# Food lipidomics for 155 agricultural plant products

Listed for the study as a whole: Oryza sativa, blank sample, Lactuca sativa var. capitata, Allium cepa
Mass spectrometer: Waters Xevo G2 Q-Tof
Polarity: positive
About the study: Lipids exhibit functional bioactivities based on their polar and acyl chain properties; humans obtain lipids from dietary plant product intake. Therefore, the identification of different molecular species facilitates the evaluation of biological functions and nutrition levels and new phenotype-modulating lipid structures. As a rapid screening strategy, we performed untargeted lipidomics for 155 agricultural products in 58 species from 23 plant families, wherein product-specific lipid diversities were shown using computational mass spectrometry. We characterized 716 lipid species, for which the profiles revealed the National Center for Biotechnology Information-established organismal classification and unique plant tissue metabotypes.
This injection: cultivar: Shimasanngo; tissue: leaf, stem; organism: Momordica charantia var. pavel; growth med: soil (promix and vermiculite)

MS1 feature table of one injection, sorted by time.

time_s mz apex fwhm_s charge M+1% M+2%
594 170.154 4.8e2 2 - - -
594 950.877 5.6e2 1 - - -
594 893.537 9.5e2 7 - - -
594 713.485 6.0e2 3 - - -
594 1503.409 5.2e2 2 - - -
594 910.847 4.2e2 2 - - -
594 949.874 3.8e2 4 - - -
594 688.483 9.6e2 6 - - -
594 125.109 5.4e2 9 - - -
594 714.530 4.4e2 2 - - -
595 190.958 1.1e3 6 - - -
595 155.116 6.7e2 6 - - -
595 171.147 6.7e2 4 - - -
595 756.544 5.1e2 4 - - -
595 199.174 4.6e2 2 - - -
595 1498.427 3.6e2 2 - - -
595 933.838 3.3e2 2 - - -
595 908.838 1.2e3 3 - - -
595 872.581 7.8e2 15 - - -
595 871.595 6.8e2 3 - - -
595 142.124 6.9e2 4 - - -
595 1022.898 5.3e2 2 - - -
595 688.512 5.1e2 3 - - -
596 894.529 6.9e2 3 - - -
596 183.152 5.6e2 3 - - -
596 1501.409 7.5e2 3 1 90 -
596 778.528 4.6e2 2 - - -
596 894.849 3.8e2 3 - - -
596 932.866 1.2e3 6 1 59 -
596 536.434 1.1e3 9 - - -
596 1502.388 5.8e2 2 - - -
596 715.501 4.1e2 1 - - -
596 190.950 3.5e2 2 - - -
597 893.555 8.8e2 3 1 56 -
597 129.105 5.7e2 2 - - -
597 712.482 4.4e2 2 - - -
597 1050.992 3.3e2 2 - - -
597 909.860 8.4e2 5 - - -
597 151.124 7.9e2 2 - - -
597 710.460 4.7e2 2 - - -
597 1500.416 1.6e3 4 1 72 -
597 1021.897 7.0e2 3 - - -
597 872.548 5.7e2 3 - - -
597 689.501 5.2e2 2 - - -
597 1051.966 3.6e2 2 - - -
598 867.849 8.8e2 3 - - -
598 392.284 7.6e2 2 - - -
598 183.148 7.3e2 5 - - -
598 714.507 5.1e2 1 - - -
598 158.156 4.0e2 1 - - -
598 695.463 4.7e2 6 - - -
598 866.853 1.5e3 2 1 64 -
598 908.857 9.5e2 6 - - -
598 693.452 4.9e2 2 1 35 -
598 858.810 1.3e3 3 - - -
598 1050.965 4.3e2 2 - - -
598 691.517 4.2e2 2 - - -
599 712.493 5.8e2 2 - - -
599 118.087 3.5e2 6 - - -
599 188.961 7.9e2 2 - - -
599 859.817 6.9e2 3 - - -
599 139.122 5.0e2 12 - - -
599 936.884 4.2e2 3 - - -
599 199.172 4.2e2 2 - - -
599 693.438 4.0e2 2 - - -
599 690.491 6.4e2 1 - - -
599 125.107 5.4e2 5 - - -
599 1499.439 4.1e2 4 - - -
600 756.556 7.3e2 2 - - -
600 171.151 5.0e2 6 - - -
600 251.182 3.4e2 1 - - -
600 114.091 8.6e2 3 - - -
600 1061.926 5.4e2 3 - - -
600 780.540 3.7e2 1 - - -
600 866.847 1.7e3 6 - - -
600 1009.916 5.6e2 1 - - -
600 958.852 5.5e2 2 - - -
600 894.859 5.3e2 3 - - -
600 716.504 5.0e2 1 - - -
600 756.725 4.1e2 5 - - -
600 1008.909 4.0e2 6 - - -
600 156.142 3.6e2 5 - - -
600 1061.904 3.5e2 5 - - -
600 190.960 8.8e2 6 - - -
600 156.139 4.3e2 2 - - -
601 170.128 1.6e3 2 - - -
601 392.286 5.5e2 4 - - -
601 1008.888 4.1e2 2 - - -
601 710.480 9.8e2 1 - - -
601 895.542 3.7e2 5 - - -
601 537.438 5.8e2 5 - - -
601 171.137 4.4e2 2 - - -
601 1499.423 3.9e2 2 - - -
601 689.494 3.9e2 3 - - -
602 137.105 8.8e2 1 - - -
602 690.514 7.0e2 4 - - -
602 872.566 6.3e2 2 - - -
602 129.101 4.4e2 4 - - -
602 169.137 1.5e3 2 - - -
602 427.380 4.9e2 2 - - -
602 937.896 3.4e2 3 - - -
602 688.494 9.7e2 6 - - -
602 139.124 4.9e2 4 - - -
602 758.559 4.5e2 1 - - -
602 824.763 3.4e2 2 - - -
602 156.111 3.3e2 2 - - -
603 713.486 5.6e2 3 - - -
603 695.461 3.6e2 2 - - -
603 716.524 3.6e2 11 - - -
603 301.217 7.3e2 3 - - -
603 712.501 4.8e2 2 - - -
603 691.505 4.8e2 6 - - -
603 892.535 4.1e2 3 - - -
604 155.119 8.8e2 4 - - -
604 894.534 6.1e2 5 - - -
604 171.148 5.8e2 4 - - -
604 688.486 1.1e3 2 - - -
604 696.474 4.9e2 3 - - -
604 450.359 3.9e2 4 - - -
604 689.501 3.5e2 2 - - -
604 128.108 9.5e2 6 - - -
604 112.115 3.9e2 2 - - -
604 158.150 3.7e2 3 - - -
605 985.869 5.5e2 2 - - -
605 151.121 4.7e2 3 - - -
605 167.033 3.3e2 2 - - -
605 693.454 3.3e2 5 - - -
605 139.123 6.6e2 4 - - -
605 199.170 4.2e2 1 - - -
605 1000.896 4.0e2 2 - - -
606 545.506 4.0e2 2 - - -
606 688.494 1.1e3 7 - - -
606 156.140 3.8e2 5 - - -
606 893.520 7.2e2 2 - - -
606 758.566 4.5e2 3 - - -
606 427.383 4.3e2 2 - - -
606 171.143 3.4e2 2 - - -
606 871.573 1.1e3 8 - - -
606 279.156 7.4e2 2 - - -
606 715.503 4.1e2 2 - - -
607 756.562 5.0e2 4 - - -
607 199.175 4.5e2 1 - - -
607 129.099 6.3e2 2 - - -
607 217.106 4.0e2 3 - - -
607 712.486 4.7e2 3 - - -
607 713.494 3.8e2 3 - - -
608 371.309 5.4e2 2 - - -
608 183.149 8.5e2 6 - - -
608 338.338 4.5e2 2 - - -
608 207.163 4.3e2 3 - - -
608 908.875 4.0e2 2 - - -
609 894.542 5.7e2 2 - - -
609 137.105 3.8e2 2 - - -
609 170.130 1.5e3 4 - - -
609 711.489 8.5e2 2 - - -
609 984.885 6.4e2 2 1 61 -
609 129.107 4.0e2 2 - - -
609 756.562 4.0e2 1 - - -
609 156.112 3.4e2 2 - - -
609 1427.959 4.5e2 2 - - -
609 950.898 3.3e2 4 - - -
609 392.278 6.8e2 2 - - -
609 125.106 6.4e2 2 - - -
610 690.501 9.1e2 10 - - -
610 170.132 1.1e3 3 - - -
610 536.434 9.8e2 1 - - -
610 690.517 8.3e2 4 - - -
610 1428.951 3.4e2 2 - - -
610 984.896 8.1e2 3 1 68 -
610 1221.132 5.8e2 1 - - -
610 693.448 4.9e2 4 - - -
610 279.154 4.1e2 2 - - -
611 688.473 7.0e2 4 - - -
611 171.148 6.0e2 3 - - -
611 758.576 3.6e2 2 - - -
611 427.377 5.6e2 7 - - -
611 1221.084 5.5e2 3 1 104 -
611 714.493 3.9e2 3 - - -
611 129.103 5.2e2 2 - - -
611 142.126 4.5e2 7 - - -
611 301.217 7.4e2 2 - - -
611 149.022 6.9e2 1 - - -
611 936.890 4.1e2 1 - - -
612 688.507 7.2e2 1 - - -
612 907.525 4.3e2 7 - - -
612 778.529 3.9e2 6 - - -
612 188.959 1.2e3 8 - - -
612 872.566 6.9e2 3 - - -
612 688.484 9.8e2 1 - - -
613 207.157 4.0e2 2 - - -
613 710.455 3.4e2 2 - - -
613 190.961 1.0e3 4 - - -
613 1050.940 4.5e2 1 - - -
613 716.513 3.6e2 2 - - -
614 1049.912 1.1e3 3 - - -
614 756.557 5.2e2 4 - - -
614 1050.896 3.7e2 1 - - -
614 188.962 8.3e2 1 - - -
614 714.510 5.5e2 4 - - -
614 908.875 6.5e2 4 - - -
